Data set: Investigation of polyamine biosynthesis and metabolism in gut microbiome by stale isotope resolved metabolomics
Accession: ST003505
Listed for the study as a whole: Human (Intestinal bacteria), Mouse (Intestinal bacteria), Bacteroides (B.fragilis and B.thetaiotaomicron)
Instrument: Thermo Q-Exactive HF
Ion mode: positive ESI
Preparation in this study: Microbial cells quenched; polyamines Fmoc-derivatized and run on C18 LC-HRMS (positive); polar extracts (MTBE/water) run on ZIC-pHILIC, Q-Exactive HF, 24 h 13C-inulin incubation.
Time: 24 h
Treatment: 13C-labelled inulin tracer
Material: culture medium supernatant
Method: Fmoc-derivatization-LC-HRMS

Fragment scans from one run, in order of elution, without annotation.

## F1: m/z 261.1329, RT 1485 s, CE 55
59.040:788 109.070:876 155.966:999 234.099:955

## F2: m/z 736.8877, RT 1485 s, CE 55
56.914:680 64.175:734 78.775:818 125.008:848 164.310:885 274.707:933 443.592:850 450.572:999 487.606:893

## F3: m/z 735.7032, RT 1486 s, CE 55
114.905:999 176.919:958 265.096:786 699.784:991

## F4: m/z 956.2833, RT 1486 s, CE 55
86.886:987 151.824:819 234.297:815 247.016:799 457.765:999 814.812:850

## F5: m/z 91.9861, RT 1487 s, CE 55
62.345:901 83.168:999 85.831:958 87.506:944

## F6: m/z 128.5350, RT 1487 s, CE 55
51.597:735 52.288:758 57.510:867 60.542:781 63.302:686 74.586:786 74.709:999 93.750:810 103.729:926

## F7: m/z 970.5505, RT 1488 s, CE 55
90.986:924 224.978:947 271.795:920 862.517:999 954.470:906

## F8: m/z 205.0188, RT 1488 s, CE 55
50.749:724 55.639:877 58.376:777 63.534:672 68.465:729 90.789:778 91.333:887 96.760:999 116.598:888 159.990:839

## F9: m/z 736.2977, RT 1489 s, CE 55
289.352:547 347.294:672 448.262:674 621.981:999

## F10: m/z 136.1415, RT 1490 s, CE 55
50.355:974 77.576:859 108.197:958 111.308:975 123.203:999

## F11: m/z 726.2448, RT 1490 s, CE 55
55.723:870 128.341:990 194.753:822 329.617:999

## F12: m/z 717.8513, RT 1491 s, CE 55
216.974:941 232.774:923 246.159:970 321.918:999

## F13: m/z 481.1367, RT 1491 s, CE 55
54.989:753 77.886:943 88.061:763 151.917:842 152.106:999 424.961:915 462.212:952

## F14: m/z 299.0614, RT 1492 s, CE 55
67.148:882 78.256:875 97.035:999 135.775:989 152.590:902

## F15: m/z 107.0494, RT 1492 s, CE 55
71.163:677 81.136:701 100.291:682 100.590:999

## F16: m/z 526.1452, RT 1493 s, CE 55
60.227:979 73.907:945 128.411:999

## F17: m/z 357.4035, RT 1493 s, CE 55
51.288:784 55.809:923 64.834:856 74.799:815 90.368:824 174.272:995 182.411:984 264.872:999

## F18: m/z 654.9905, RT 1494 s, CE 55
82.953:929 137.915:752 349.377:999 608.717:805 626.348:924

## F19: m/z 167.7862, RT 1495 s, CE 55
51.457:836 52.446:994 62.538:978 67.375:852 70.121:937 70.611:860 71.914:874 76.507:989 101.665:919 156.226:999

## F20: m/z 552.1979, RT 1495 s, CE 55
59.095:671 62.119:741 68.552:741 78.555:713 152.790:843 293.566:999 330.469:802 385.040:892 467.535:801

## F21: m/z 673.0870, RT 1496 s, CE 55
50.074:636 196.098:781 272.297:824 476.712:999 541.756:863 564.702:887

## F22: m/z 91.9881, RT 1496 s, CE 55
57.136:763 63.249:808 64.502:754 75.975:999 79.318:819 80.674:821

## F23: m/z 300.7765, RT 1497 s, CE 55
51.089:783 53.291:999 63.253:788 65.013:727 68.883:873 71.382:714 106.703:842

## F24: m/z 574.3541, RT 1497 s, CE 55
67.985:705 136.975:751 162.157:800 200.011:999 276.917:876 408.982:890 432.985:813

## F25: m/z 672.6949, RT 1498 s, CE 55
60.304:762 93.876:803 100.603:816 107.452:757 114.585:855 114.777:999 138.665:775 186.091:901 186.111:854 278.434:854

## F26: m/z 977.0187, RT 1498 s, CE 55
69.032:830 496.171:968 677.143:934 726.782:999

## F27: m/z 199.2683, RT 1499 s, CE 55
61.611:741 63.891:901 90.431:957 117.019:999 126.501:844

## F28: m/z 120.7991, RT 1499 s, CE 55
53.237:728 65.409:719 70.054:735 83.418:740 89.107:999 118.931:853

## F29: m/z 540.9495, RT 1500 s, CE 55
54.939:719 63.076:747 73.026:795 101.010:831 305.814:999 394.899:818

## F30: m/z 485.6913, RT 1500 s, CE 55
62.102:938 74.336:759 76.879:808 76.934:977 84.499:873 139.568:999 153.227:972 309.002:985

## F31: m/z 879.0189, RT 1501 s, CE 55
474.466:848 536.858:999 615.282:868 750.503:925 789.707:904

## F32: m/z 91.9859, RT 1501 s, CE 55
55.018:926 59.806:853 67.633:999 77.085:734

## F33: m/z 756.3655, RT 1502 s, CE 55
59.897:605 127.124:999 249.189:999 298.822:814 549.822:811

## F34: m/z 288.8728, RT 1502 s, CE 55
64.127:679 81.168:678 85.996:683 99.598:774 101.845:684 116.779:999 130.383:741 176.139:688 182.832:762 189.547:705

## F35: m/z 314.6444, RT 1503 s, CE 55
56.863:843 58.860:853 63.532:797 63.729:833 67.564:944 68.026:880 69.009:999 74.536:783 114.197:961

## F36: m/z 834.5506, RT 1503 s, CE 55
102.965:733 227.197:747 281.984:768 718.888:999

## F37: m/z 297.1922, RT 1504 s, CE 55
51.048:738 63.830:714 70.930:833 79.535:934 143.203:954 163.597:999

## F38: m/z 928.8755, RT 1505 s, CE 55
85.013:821 319.235:859 363.085:790 625.961:993 670.330:999

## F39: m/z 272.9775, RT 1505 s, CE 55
53.848:802 54.574:724 60.815:814 62.168:865 92.741:929 98.468:903 188.752:944 249.660:999

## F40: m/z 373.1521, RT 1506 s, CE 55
50.605:733 52.528:694 56.386:683 64.995:696 118.977:765 147.413:817 230.615:999 352.896:920

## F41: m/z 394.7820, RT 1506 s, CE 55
57.033:759 99.113:844 161.025:999 331.735:983

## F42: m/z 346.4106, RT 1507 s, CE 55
54.103:884 66.916:966 86.091:999 141.230:948

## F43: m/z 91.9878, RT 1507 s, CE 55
66.726:898 76.029:906 85.134:999

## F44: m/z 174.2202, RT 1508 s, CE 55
50.217:610 51.712:723 53.461:831 58.142:645 63.438:744 65.974:695 70.073:909 135.630:999

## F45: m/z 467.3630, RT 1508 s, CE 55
61.343:698 63.529:724 63.854:792 80.130:738 124.967:865 231.350:959 248.242:900 298.261:842 462.569:999

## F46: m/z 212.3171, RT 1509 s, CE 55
51.850:820 63.629:768 70.045:753 76.834:839 82.409:792 86.432:822 90.001:718 113.711:999 131.658:761 150.853:737

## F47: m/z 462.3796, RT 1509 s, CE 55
57.354:813 66.666:704 108.848:822 123.488:771 153.153:879 227.655:999 246.671:835 389.143:786

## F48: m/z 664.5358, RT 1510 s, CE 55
85.994:999 89.981:684 246.296:794 356.822:852 398.113:914 408.724:948

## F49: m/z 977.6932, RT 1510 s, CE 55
72.991:763 127.990:901 722.472:999 956.177:936

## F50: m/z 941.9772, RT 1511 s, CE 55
77.089:744 87.958:861 88.005:768 157.000:737 424.822:861 913.091:999

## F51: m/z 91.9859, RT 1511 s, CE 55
56.216:837 65.422:931 68.948:924 85.324:999

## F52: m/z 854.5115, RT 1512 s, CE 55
87.995:684 289.820:711 428.759:781 429.070:818 436.090:907 629.805:908 785.315:999 817.461:972

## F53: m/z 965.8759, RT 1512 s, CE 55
78.811:709 144.439:870 150.043:861 153.983:834 158.648:803 273.878:999

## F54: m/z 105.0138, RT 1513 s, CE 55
83.487:706 100.526:999

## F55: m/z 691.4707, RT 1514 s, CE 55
50.259:718 68.436:849 79.274:943 81.348:901 85.059:741 140.469:793 144.961:999

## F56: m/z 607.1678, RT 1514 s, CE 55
122.926:885 152.136:914 472.842:953 538.884:989 551.564:999

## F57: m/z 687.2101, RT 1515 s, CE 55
78.048:781 290.829:825 330.820:842 460.660:999 522.107:936 527.730:842

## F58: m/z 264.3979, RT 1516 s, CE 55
87.613:904 94.853:935 95.127:866 106.806:999 148.593:960 182.664:979 227.094:899 240.715:834

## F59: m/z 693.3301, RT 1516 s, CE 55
264.755:999 270.885:768 272.085:722 274.266:831 516.826:912 543.205:996

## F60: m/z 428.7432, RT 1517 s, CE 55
96.057:769 139.184:999 166.972:694 303.757:844 377.258:812

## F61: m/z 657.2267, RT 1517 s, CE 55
50.116:797 109.522:999 297.445:928

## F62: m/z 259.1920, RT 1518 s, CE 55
50.745:817 61.977:871 63.567:774 71.318:876 75.740:782 94.779:856 106.541:999 119.023:904 174.788:948

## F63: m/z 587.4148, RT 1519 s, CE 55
61.510:821 65.643:867 75.076:770 100.373:792 126.498:839 169.549:999 223.997:948

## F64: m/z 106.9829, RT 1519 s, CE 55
66.244:919 98.827:999

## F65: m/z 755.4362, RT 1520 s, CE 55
66.909:710 196.797:803 245.860:721 408.998:918 492.603:835 615.557:999 753.292:867

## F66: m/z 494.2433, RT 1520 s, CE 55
90.951:959 97.953:919 114.890:933 131.059:919 215.887:962 217.229:999

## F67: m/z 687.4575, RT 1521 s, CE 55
54.064:739 128.902:852 141.913:824 148.141:864 148.945:904 213.246:851 225.046:999 379.412:841

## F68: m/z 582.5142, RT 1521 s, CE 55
61.346:669 62.279:667 94.337:777 121.719:810 122.679:736 209.865:825 365.691:876 399.117:853 399.608:793 431.600:999

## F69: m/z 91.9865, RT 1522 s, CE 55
52.991:759 57.500:717 78.634:825 91.989:999

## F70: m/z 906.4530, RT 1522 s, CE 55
79.057:826 159.077:823 221.755:999 232.234:981 278.214:855 601.281:915

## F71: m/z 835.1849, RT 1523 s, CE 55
374.979:764 436.327:827 436.840:999 444.475:764 489.741:787 540.511:813 577.773:807 603.898:781 613.886:811 816.100:835

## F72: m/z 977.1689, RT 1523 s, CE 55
122.970:999 141.135:900 196.012:812 203.049:841 507.515:915 532.661:878

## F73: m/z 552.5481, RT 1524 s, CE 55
52.342:730 58.869:750 62.776:718 74.032:862 128.361:875 211.551:937 367.983:999

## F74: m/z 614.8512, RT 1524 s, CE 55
59.596:887 60.206:892 66.719:915 73.836:926 75.241:817 83.312:788 128.697:999 230.976:968

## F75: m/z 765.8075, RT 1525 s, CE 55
76.466:817 90.634:786 99.270:815 115.569:827 144.278:903 161.418:779 194.372:790 286.622:821 439.606:819 709.243:999

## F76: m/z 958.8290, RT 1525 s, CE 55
402.277:959 594.980:831 656.260:999 755.512:925 934.375:962

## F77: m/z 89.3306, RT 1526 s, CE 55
51.505:595 51.628:642 53.747:619 74.651:999

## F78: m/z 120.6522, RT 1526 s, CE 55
57.071:898 66.691:906 67.703:958 77.978:999 97.343:897 112.860:934

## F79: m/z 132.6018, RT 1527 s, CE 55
50.950:776 94.918:999 100.935:960 104.099:992

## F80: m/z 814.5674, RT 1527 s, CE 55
60.446:760 65.173:719 68.126:695 160.695:878 294.690:927 311.020:896 721.026:999

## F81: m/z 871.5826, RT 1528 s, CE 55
153.981:910 212.121:999 242.023:959 740.748:964

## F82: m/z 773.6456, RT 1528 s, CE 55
54.289:641 55.786:762 106.220:793 202.457:923 217.339:990 233.459:931 295.507:999 374.300:958 561.993:972

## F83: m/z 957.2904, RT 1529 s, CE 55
68.896:812 69.884:815 170.848:859 201.836:817 310.820:957 331.088:879 471.724:968 493.082:863 723.081:999

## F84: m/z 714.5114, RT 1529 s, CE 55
71.971:882 110.141:804 248.142:859 293.101:876 588.494:999 608.390:825

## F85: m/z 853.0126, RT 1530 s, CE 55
220.262:775 314.123:751 551.392:836 625.658:999

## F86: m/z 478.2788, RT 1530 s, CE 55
58.013:658 93.929:702 150.082:999 325.761:860

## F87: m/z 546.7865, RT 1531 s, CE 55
53.666:782 54.334:792 55.257:732 57.340:767 73.840:874 81.982:999 96.032:848 114.250:912 121.200:873 146.582:892

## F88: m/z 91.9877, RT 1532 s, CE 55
50.050:736 56.480:999 78.724:890 89.654:993

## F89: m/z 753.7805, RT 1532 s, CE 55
56.068:764 77.109:791 121.066:873 307.739:999 614.613:924

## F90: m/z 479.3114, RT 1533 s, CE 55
50.133:766 51.111:895 57.130:810 73.073:817 81.849:876 133.285:954 157.528:943 165.473:999 190.274:914

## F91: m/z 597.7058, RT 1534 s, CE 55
55.036:748 122.000:907 186.811:887 569.201:999

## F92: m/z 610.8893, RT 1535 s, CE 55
65.526:602 87.538:728 91.148:999 142.855:850 177.220:908 194.681:820 259.428:732 587.621:842

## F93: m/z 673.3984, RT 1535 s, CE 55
50.052:727 70.015:779 174.129:975 378.746:999 470.841:896

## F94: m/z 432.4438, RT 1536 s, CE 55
60.483:678 68.425:892 82.251:805 120.171:747 165.880:999 210.114:773 320.172:797

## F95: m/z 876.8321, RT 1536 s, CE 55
79.993:931 135.958:866 284.289:895 312.881:886 319.721:896 407.109:993 425.478:999 606.546:931

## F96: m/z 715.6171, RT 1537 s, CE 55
73.482:651 90.524:712 96.042:628 96.310:719 132.777:696 197.601:999 230.521:773 271.179:642 545.441:845

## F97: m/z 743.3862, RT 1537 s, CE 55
66.005:837 578.101:894 684.931:936 685.037:999

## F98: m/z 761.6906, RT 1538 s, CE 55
318.059:890 387.410:900 402.825:999 492.190:957

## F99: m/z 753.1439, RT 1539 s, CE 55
172.844:798 440.428:868 487.971:843 502.978:999

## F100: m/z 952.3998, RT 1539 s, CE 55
90.984:657 101.283:754 250.548:714 278.532:999 338.863:758 491.859:792

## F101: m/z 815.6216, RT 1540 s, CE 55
78.990:835 83.517:999 106.035:842 215.355:806 292.786:840

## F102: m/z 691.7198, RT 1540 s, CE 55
56.649:796 59.867:738 72.632:871 83.529:979 91.986:867 95.859:803 128.756:906 151.559:999 160.899:838 163.584:969

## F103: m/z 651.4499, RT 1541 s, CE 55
105.969:844 133.117:999 165.101:953 277.249:915 293.067:952

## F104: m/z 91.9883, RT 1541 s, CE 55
61.788:940 61.952:770 87.140:999 88.526:988

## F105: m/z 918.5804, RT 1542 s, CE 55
112.096:705 207.099:999 229.819:886 422.833:983 542.710:928 656.451:908

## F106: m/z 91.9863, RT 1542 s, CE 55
57.394:948 59.622:829 73.854:912 89.621:999

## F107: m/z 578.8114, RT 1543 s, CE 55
50.994:777 131.899:964 202.041:842 372.272:999 459.743:996 553.385:945

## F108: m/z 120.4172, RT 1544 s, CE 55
82.224:999 84.006:901 84.419:863

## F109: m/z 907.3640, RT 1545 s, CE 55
68.922:724 84.052:664 106.969:906 114.945:927 180.117:820 408.309:912 453.924:848 480.734:999 577.452:836

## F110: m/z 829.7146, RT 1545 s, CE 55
62.084:801 62.477:786 74.146:855 124.425:826 133.543:905 352.249:909 404.405:999

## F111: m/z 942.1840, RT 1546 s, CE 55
81.910:871 327.938:999 514.750:935 515.216:985 580.970:822

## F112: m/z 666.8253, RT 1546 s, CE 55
91.104:799 105.103:723 183.880:755 223.184:778 237.954:815 270.212:815 594.747:758 596.999:999 651.912:834 654.938:889

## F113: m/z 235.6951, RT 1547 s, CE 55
73.230:879 80.601:999

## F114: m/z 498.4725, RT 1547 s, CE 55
84.054:769 173.079:999 240.278:773 311.719:718 352.251:729

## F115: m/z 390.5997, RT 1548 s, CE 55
64.020:839 79.989:859 110.885:846 146.036:874 154.904:928 260.293:999

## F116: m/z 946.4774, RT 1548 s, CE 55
94.956:796 247.758:818 268.020:909 305.811:819 377.130:821 607.164:999 787.351:869

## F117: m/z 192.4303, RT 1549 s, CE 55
53.944:709 63.043:841 65.046:856 157.913:999

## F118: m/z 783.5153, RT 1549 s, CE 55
126.098:990 222.955:950 253.569:999
